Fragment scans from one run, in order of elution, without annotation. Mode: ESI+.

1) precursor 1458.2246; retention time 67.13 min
major, > 25 %: m/z 1335.0404, 1351.1931, 1423.1705
minor, ≤ 25 %: m/z 1233.0990, 1247.0909, 1261.1581, 1321.1686, 1350.4583, 1408.5916, 1409.3157

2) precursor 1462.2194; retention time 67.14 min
major, > 25 %: m/z 1325.0872, 1338.2148, 1339.1787, 1413.1688, 1427.2401, 1445.0409
minor, ≤ 25 %: m/z 875.6464, 1236.8491, 1250.1493, 1428.8059

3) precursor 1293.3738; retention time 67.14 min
major, > 25 %: m/z 341.0274, 355.1268, 356.1040, 371.1365, 429.0716, 430.1768, 445.1387, 446.1443, 447.1647, 1205.9097

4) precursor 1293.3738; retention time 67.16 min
major, > 25 %: m/z 340.9866, 355.0309, 356.1309, 371.0780, 372.1226, 429.0355, 430.1509, 445.0842, 446.0885, 503.1089

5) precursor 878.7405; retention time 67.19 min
major, > 25 %: m/z 579.5957, 603.6481, 819.7260
minor, ≤ 25 %: m/z 467.4625, 604.5866, 861.6218

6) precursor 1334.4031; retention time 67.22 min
major, > 25 %: m/z 1247.0240
minor, ≤ 25 %: m/z 965.0684, 1039.1865, 1084.9923, 1113.2064, 1159.0974, 1173.1415, 1248.1824, 1317.2825, 1318.2258

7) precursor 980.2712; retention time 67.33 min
major, > 25 %: m/z 147.0648, 149.0444, 221.0833, 225.0411, 281.0505, 299.0570, 341.0161, 355.0678
minor, ≤ 25 %: m/z 774.3895, 962.6710

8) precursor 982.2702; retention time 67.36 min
major, > 25 %: m/z 147.0651, 149.0444, 221.0837, 225.0420, 281.0502, 299.0604, 341.0165, 342.0168, 355.0682, 359.0269

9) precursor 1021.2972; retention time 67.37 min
major, > 25 %: m/z 525.6613, 626.5137, 937.8054, 950.0654, 963.9875, 995.7826, 997.6182, 1004.0147, 1005.1453, 1011.7736

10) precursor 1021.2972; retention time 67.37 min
major, > 25 %: m/z 613.6482, 641.5190, 659.6357, 867.9667, 908.9204, 963.0115, 963.9669, 1000.8007, 1003.0236, 1004.1176

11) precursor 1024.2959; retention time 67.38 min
major, > 25 %: m/z 281.2617, 530.0872, 586.7545, 609.1538, 635.8197, 825.8577, 878.8382, 964.7492, 993.9642, 1002.6599

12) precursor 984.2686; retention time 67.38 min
major, > 25 %: m/z 147.0650, 149.0443, 221.0837, 225.0421, 281.0500, 282.0501, 283.0471, 299.0601, 341.0167, 343.0150

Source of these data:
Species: Homo sapiens
Mass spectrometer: LTQ Orbitrap Velos
Preparation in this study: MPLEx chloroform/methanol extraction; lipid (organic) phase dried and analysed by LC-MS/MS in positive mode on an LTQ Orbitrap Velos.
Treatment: MERS-CoV expressing RFP infection
Method: lipidomics, positive mode
Material: Calu-3 2B4 cells
Time: 0 hours
Project: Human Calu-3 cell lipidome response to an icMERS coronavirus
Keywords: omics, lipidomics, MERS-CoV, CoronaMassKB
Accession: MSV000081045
